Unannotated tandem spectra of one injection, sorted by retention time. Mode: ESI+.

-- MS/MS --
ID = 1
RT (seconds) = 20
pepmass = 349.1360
Product m/z	INTENSITY
98.0583	58
115.0751	46
130.0502	51
133.0944	32
138.0122	53
140.0759	72
157.0108	30
161.0405	26
164.0305	51
175.1167	489
176.1143	51
236.0553	32
236.0794	44
237.0508	26
245.1116	62
245.1477	19
254.0729	46
265.9831	46
290.0824	51
303.1242	30
317.8083	34
319.0997	46
322.0410	39
331.1277	34
347.2379	41
349.1349	999

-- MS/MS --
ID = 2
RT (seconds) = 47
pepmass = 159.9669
Product m/z	INTENSITY
97.9649	69
106.9380	102
111.9462	131
113.9600	161
125.9377	76
128.9460	43
131.9746	43
136.9514	161
140.9528	39
141.9522	112
148.8508	53
148.9744	92
159.9683	999

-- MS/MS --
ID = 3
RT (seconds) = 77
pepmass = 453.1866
Product m/z	INTENSITY
100.0431	57
117.0077	43
159.0677	29
160.0740	355
161.0758	86
184.0805	39
202.0807	139
205.1262	55
206.1083	37
212.8833	22
234.9986	41
249.0611	27
269.0965	33
303.9052	35
306.9666	57
364.1493	27
408.1476	59
409.2028	98
451.1175	24
453.1908	999

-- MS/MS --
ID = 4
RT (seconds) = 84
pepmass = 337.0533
Product m/z	INTENSITY
101.0452	55
105.0303	55
193.0951	75
197.0434	127
203.0072	123
244.1654	79
291.0061	139
304.0590	59
327.1732	135
337.0573	999

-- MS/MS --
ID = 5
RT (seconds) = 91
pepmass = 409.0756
Product m/z	INTENSITY
95.0442	32
117.0260	30
129.1008	46
142.9404	21
145.0242	83
145.0571	51
146.0339	35
146.1756	19
147.1891	18
149.0562	30
153.1612	46
177.0503	391
178.0623	42
180.0479	42
199.0346	265
206.8836	26
215.0163	104
223.0235	26
233.0287	446
238.0054	27
248.9856	30
250.9238	24
270.0390	42
298.0091	43
316.0189	18
321.0059	27
321.0484	22
323.1735	27
341.0407	27
368.9894	27
370.0058	30
407.1642	30
409.0763	999

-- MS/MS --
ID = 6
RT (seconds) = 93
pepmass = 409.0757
Product m/z	INTENSITY
145.0279	91
177.0537	348
179.0556	59
180.0590	28
199.0379	168
215.0049	32
233.0261	236
237.1813	42
267.0055	25
270.0478	40
307.0113	32
373.0317	30
389.0342	51
393.0710	55
403.0852	30
407.1571	42
407.3721	28
409.0772	999

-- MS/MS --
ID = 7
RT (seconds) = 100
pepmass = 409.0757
Product m/z	INTENSITY
115.0556	27
117.0318	30
122.0969	34
130.0474	47
134.0287	53
145.0233	226
162.0205	27
177.0516	280
178.0503	63
199.0355	294
233.0233	225
259.1230	26
260.1090	49
370.0507	24
399.0728	39
402.1819	32
407.0241	27
407.0737	54
407.1889	27
409.0775	999

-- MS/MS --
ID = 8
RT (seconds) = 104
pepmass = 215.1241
Product m/z	INTENSITY
97.9278	85
98.0520	77
105.0303	106
116.9828	94
121.0580	77
130.9997	81
144.9601	140
145.0241	157
149.0508	208
155.9757	85
163.9984	77
173.0797	89
174.0290	145
174.9919	81
177.0517	816
178.0341	140
182.0359	128
188.0477	115
192.9897	94
195.0185	94
199.9288	89
202.9783	89
205.0020	115
206.0803	119
213.0206	81
215.1270	999

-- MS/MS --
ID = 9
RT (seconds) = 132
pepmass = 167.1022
Product m/z	INTENSITY
84.9471	42
95.0827	53
120.9813	57
124.0388	55
124.0833	68
126.0587	26
131.0661	57
131.9695	42
137.0210	60
143.9926	88
149.0183	112
149.0935	46
156.9993	42
160.0564	66
160.9934	53
167.1019	999

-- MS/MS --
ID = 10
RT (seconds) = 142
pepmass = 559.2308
Product m/z	INTENSITY
135.1112	42
148.0776	26
149.0794	72
160.0774	88
167.0715	63
174.0643	63
175.0343	77
192.1209	44
206.9343	63
207.0641	341
207.1275	60
238.9486	60
262.0878	46
283.0594	44
317.1470	46
324.1254	35
338.1404	44
348.1413	58
351.1080	58
353.1012	63
364.1015	49
366.1364	37
366.1783	53
367.1368	37
369.1161	42
387.0528	26
423.9036	100
448.0858	63
449.1315	46
459.0824	51
516.1860	67
532.9965	88
540.9484	44
559.2331	999

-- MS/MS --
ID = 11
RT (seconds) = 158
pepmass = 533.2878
Product m/z	INTENSITY
93.0681	147
149.0896	62
160.0730	62
161.0812	82
177.0557	154
205.1347	79
207.0435	52
207.0632	131
215.1971	95
221.0741	59
222.1143	72
224.9625	69
291.0497	75
301.0936	43
336.1003	59
341.0333	85
351.1131	65
358.9831	72
404.1442	46
433.0043	49
434.3907	56
438.0456	69
439.0356	88
505.8437	49
533.2823	999

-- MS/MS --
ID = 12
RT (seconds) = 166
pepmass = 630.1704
Product m/z	INTENSITY
85.0246	93
129.0533	100
142.9995	46
151.0718	36
153.0184	186
171.0273	50
177.0517	120
178.0635	38
195.0288	53
229.0386	47
263.0540	63
269.0369	78
301.0688	46
303.0865	999
304.0881	196
316.0755	38
331.1026	34
341.0347	60
345.0940	58
359.0341	32
377.0615	47
395.0631	82
419.0633	66
431.1329	58
447.1319	51
449.1468	179
450.1511	41
465.1401	195
466.1362	66
476.1175	265
477.1209	42
479.1392	47
485.1385	40
503.0799	41
611.1970	125
630.1716	482

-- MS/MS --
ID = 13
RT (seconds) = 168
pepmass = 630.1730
Product m/z	INTENSITY
85.0224	49
122.9992	44
127.0368	37
129.0536	110
145.0249	51
153.0159	157
153.0563	34
177.0522	134
179.0364	44
189.0324	34
195.0286	89
199.9793	35
219.0196	50
261.0857	42
296.0409	37
303.0872	999
304.0938	121
305.0917	74
331.0667	51
331.0979	71
345.0291	36
346.1015	47
377.0540	113
395.0669	53
441.1169	35
449.1404	102
464.8844	38
465.1423	317
466.1559	45
467.1259	35
475.1102	61
476.1151	199
485.0714	39
611.2018	53
612.2030	46
630.1744	274

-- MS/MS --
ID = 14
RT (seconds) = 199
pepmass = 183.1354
Product m/z	INTENSITY
83.0715	136
96.0715	153
109.0257	94
111.1118	123
140.9847	55
141.9623	132
143.0776	94
148.9760	89
148.9948	140
149.1336	132
157.0973	89
159.9702	353
164.0606	106
170.9653	85
171.9941	106
175.9715	136
177.0524	85
177.9820	196
178.9580	153
179.0008	102
181.1171	115
183.1328	999

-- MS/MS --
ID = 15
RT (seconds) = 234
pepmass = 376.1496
Product m/z	INTENSITY
130.0639	70
170.0598	36
186.0416	32
195.0989	63
209.0757	24
246.0397	41
249.0525	32
257.0777	29
263.1401	47
279.0041	29
284.9683	34
286.9067	29
293.1287	37
304.0905	34
304.9523	34
310.0746	32
314.1144	37
314.1393	41
339.0128	24
346.1905	68
346.9300	42
350.1348	19
352.9176	36
365.1231	32
365.9472	36
369.2023	27
374.1562	31
376.1485	999

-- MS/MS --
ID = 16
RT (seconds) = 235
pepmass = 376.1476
Product m/z	INTENSITY
130.0593	123
130.0748	89
170.0544	89
177.0926	93
178.0256	108
182.0693	112
213.0556	58
243.0663	66
260.9540	46
274.1353	93
279.0175	85
298.1188	85
306.1288	66
315.2021	100
341.1283	81
362.1575	89
364.9777	81
368.1515	116
376.1475	999

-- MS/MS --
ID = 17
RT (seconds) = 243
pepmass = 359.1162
Product m/z	INTENSITY
153.0083	46
162.0608	41
204.9543	49
214.9870	68
216.1310	51
227.1302	32
246.9942	78
249.0188	51
250.9670	53
260.0906	51
263.0002	39
271.1230	53
276.8878	90
277.0044	73
287.2762	51
289.9335	39
298.0809	63
299.0878	65
300.9286	68
301.0647	56
316.0027	44
317.1736	36
321.1136	61
323.0840	27
326.0789	170
327.0002	49
327.0821	87
342.8434	39
344.0773	41
345.0949	53
346.1014	51
349.3271	75
359.1143	999

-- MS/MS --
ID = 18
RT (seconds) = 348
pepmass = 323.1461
Product m/z	INTENSITY
211.9586	54
229.0812	63
253.1428	40
283.2644	59
321.1067	44
323.1501	999

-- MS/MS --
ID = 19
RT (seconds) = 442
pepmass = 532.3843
Product m/z	INTENSITY
89.0558	153
111.1158	73
121.0647	80
126.9543	43
155.1013	120
165.0877	66
177.1118	143
210.1103	73
221.1285	70
227.1282	53
233.1803	126
250.9465	106
260.9659	70
277.2178	46
279.2212	80
356.7147	100
403.2307	93
406.9250	110
442.8476	53
465.8760	73
471.3175	66
487.8225	83
495.2643	76
515.3693	365
516.3591	163
517.3734	66
519.3977	70
529.3820	70
529.8053	100
532.3896	999

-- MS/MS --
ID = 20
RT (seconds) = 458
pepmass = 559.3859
Product m/z	INTENSITY
87.0386	194
89.0555	426
113.1277	197
117.0659	99
121.0590	83
133.0806	600
135.1194	162
147.0768	328
149.0949	107
159.1138	95
165.0916	205
175.1018	111
177.1132	304
177.1348	130
179.1259	87
180.9240	126
209.0998	115
221.1248	103
233.1826	276
234.1950	103
243.1571	99
253.1454	126
255.1703	118
257.1639	75
277.2144	419
278.2169	118
309.1907	174
320.6858	87
321.2421	328
327.1952	91
365.2827	190
394.1918	138
438.8749	122
447.2597	241
469.5530	115
559.3904	999

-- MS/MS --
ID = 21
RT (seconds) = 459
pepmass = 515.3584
Product m/z	INTENSITY
82.9412	78
89.0564	200
113.1329	56
119.0390	103
121.0633	317
133.0819	415
135.0772	103
149.0914	67
165.0857	181
177.0622	78
177.1038	117
177.1247	95
191.1053	70
209.1092	56
217.1753	67
221.1367	103
231.1757	67
233.1898	340
248.9365	53
252.1556	95
253.1388	58
254.1640	56
261.1444	95
271.1550	81
277.2138	223
278.1656	81
299.6728	86
321.1743	86
321.2414	189
359.1976	58
403.2341	481
421.9082	103
452.7845	159
466.2592	56
508.8311	61
515.3616	999

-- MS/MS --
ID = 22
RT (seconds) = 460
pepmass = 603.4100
Product m/z	INTENSITY
87.0387	102
89.0563	334
120.0863	80
121.0527	148
133.0827	339
136.1227	93
140.9931	76
159.1151	106
177.0861	97
177.1151	148
220.1426	114
232.1214	131
233.0284	80
233.1933	296
234.1909	93
235.1328	80
265.1633	144
275.2197	93
277.2143	364
310.1941	152
315.1835	97
321.2370	106
325.3518	110
397.2215	106
414.2271	119
447.2592	93
455.3362	140
462.9374	80
491.2808	174
492.2828	106
526.8596	127
532.4199	80
558.2997	85
559.5088	102
600.3186	89
603.4147	999

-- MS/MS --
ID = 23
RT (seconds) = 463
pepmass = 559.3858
Product m/z	INTENSITY
89.0454	90
89.0588	193
132.9193	114
133.0855	366
147.0799	102
150.0667	110
165.0860	224
172.0881	106
176.9369	106
177.1102	712
209.1199	79
221.1438	189
233.1994	87
253.1596	75
260.8776	83
266.1620	114
273.0472	79
277.2184	641
308.9700	126
321.1976	75
321.2514	212
345.2100	83
359.2099	138
375.2532	79
386.9105	87
397.2490	90
447.2772	173
448.2688	90
455.9136	94
462.3317	153
471.3396	110
506.0443	90
509.0073	118
515.3792	114
530.7985	83
559.3907	999

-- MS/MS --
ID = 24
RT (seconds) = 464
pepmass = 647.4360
Product m/z	INTENSITY
89.0566	569
120.0415	329
121.0645	405
125.0923	443
131.0673	632
133.0875	405
165.0948	455
177.1113	999
191.0801	367
221.1345	304
231.1697	417
233.1965	253
239.1480	266
260.2021	228
277.2116	405
279.0954	253
279.2082	291
283.1748	253
309.1714	240
315.1960	329
321.2636	266
328.9850	379
365.2554	266
409.8240	329
429.2545	240
433.9161	278
442.2664	316
535.3124	354
536.3029	278
537.3431	329
541.3806	291
546.1650	316
581.0342	253
605.3000	316
632.3925	240
644.3660	354

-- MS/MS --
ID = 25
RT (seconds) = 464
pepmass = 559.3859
Product m/z	INTENSITY
87.0296	191
89.0549	618
91.0490	209
121.0632	209
133.0838	418
161.0218	154
165.0770	182
167.1055	182
171.1358	273
177.1117	600
191.1095	182
209.1174	500
210.1185	173
219.1742	227
221.1100	154
221.1306	309
233.1888	909
244.9296	236
247.2089	163
253.1413	191
265.1582	382
277.2169	445
321.2428	373
322.2590	173
335.1239	191
419.1918	200
422.2795	363
447.2556	999
448.8584	200
452.0402	173
497.3001	227
510.2835	173
513.0663	218
515.3611	154
519.3252	154
555.8752	273

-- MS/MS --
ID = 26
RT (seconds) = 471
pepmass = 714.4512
Product m/z	INTENSITY
90.0524	17
122.0644	26
133.0825	53
155.0712	22
161.1033	20
172.0622	18
185.0709	18
199.0892	34
200.0945	19
233.1870	22
259.1025	27
281.2334	28
287.1458	23
288.1524	20
303.1582	25
304.1512	20
318.9436	19
375.1606	24
375.1976	69
403.2536	19
420.9298	19
428.1047	19
436.8024	18
463.2272	24
464.2640	45
525.1364	21
574.8329	18
576.8079	19
684.1864	20
693.4817	18
710.4879	46
711.4944	43
712.3876	21
712.4736	23
712.9061	20
714.4466	999

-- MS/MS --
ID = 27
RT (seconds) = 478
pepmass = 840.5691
Product m/z	INTENSITY
89.0570	42
90.0591	53
133.0837	170
163.1074	31
175.0974	121
210.1066	24
233.1915	309
277.2188	66
287.1544	40
303.1375	33
303.2345	44
327.1981	37
337.2757	46
398.8463	46
411.0179	57
435.1992	29
470.9225	24
548.9391	35
566.3262	40
567.2827	49
596.7702	33
657.0400	51
691.0540	29
705.0775	35
748.9651	37
770.8266	29
823.5298	33
824.5452	42
831.8043	26
838.4950	26
840.5756	999

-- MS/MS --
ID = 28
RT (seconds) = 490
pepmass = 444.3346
Product m/z	INTENSITY
87.0407	79
89.0550	350
90.0600	87
104.0676	79
119.0945	75
121.0613	216
133.0836	179
134.0854	83
165.0851	75
166.0900	87
175.0939	83
177.1127	96
191.0996	83
209.1149	87
213.0381	79
217.1030	121
221.1358	125
233.1849	287
235.1000	112
272.9577	83
277.2138	166
278.2090	54
315.1784	558
316.2247	112
317.9165	62
318.1635	71
342.9397	137
357.0264	79
427.3105	999
428.3127	133
442.2689	83
444.3363	533

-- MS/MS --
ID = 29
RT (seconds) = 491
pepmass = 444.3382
Product m/z	INTENSITY
88.0441	140
89.0555	570
121.0593	205
133.0817	313
134.0827	121
147.0838	131
149.0984	135
151.0971	89
165.1005	93
177.1066	79
195.1165	131
209.1049	126
227.1412	93
233.1920	75
277.2111	168
315.1194	135
315.1822	999
315.9486	75
316.1805	201
420.2282	117
423.0372	70
426.6871	70
427.3066	836
428.3150	290
433.1681	70
434.4400	51
444.3332	728

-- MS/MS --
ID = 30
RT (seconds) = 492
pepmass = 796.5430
Product m/z	INTENSITY
89.0562	400
91.0734	58
113.1255	41
120.9437	41
121.0620	73
122.0666	46
133.0845	185
137.0580	44
149.1005	73
163.1092	78
177.1137	51
191.0884	61
210.1199	49
219.9651	68
233.1931	310
234.1929	97
237.1412	54
247.2177	51
277.2165	409
278.2111	80
279.2257	63
315.1800	54
321.2449	44
332.7794	68
347.1721	54
435.2178	49
474.8554	88
601.4693	49
621.0093	49
686.3814	49
717.9023	58
754.0909	73
754.7997	51
779.4881	49
779.5437	73
796.5511	999

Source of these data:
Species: Citrus sinensis
Acquired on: maXis 4G
Study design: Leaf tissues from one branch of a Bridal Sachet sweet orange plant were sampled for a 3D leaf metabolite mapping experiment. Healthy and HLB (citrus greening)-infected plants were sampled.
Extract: ethanol (100%)
Material: leaf
Data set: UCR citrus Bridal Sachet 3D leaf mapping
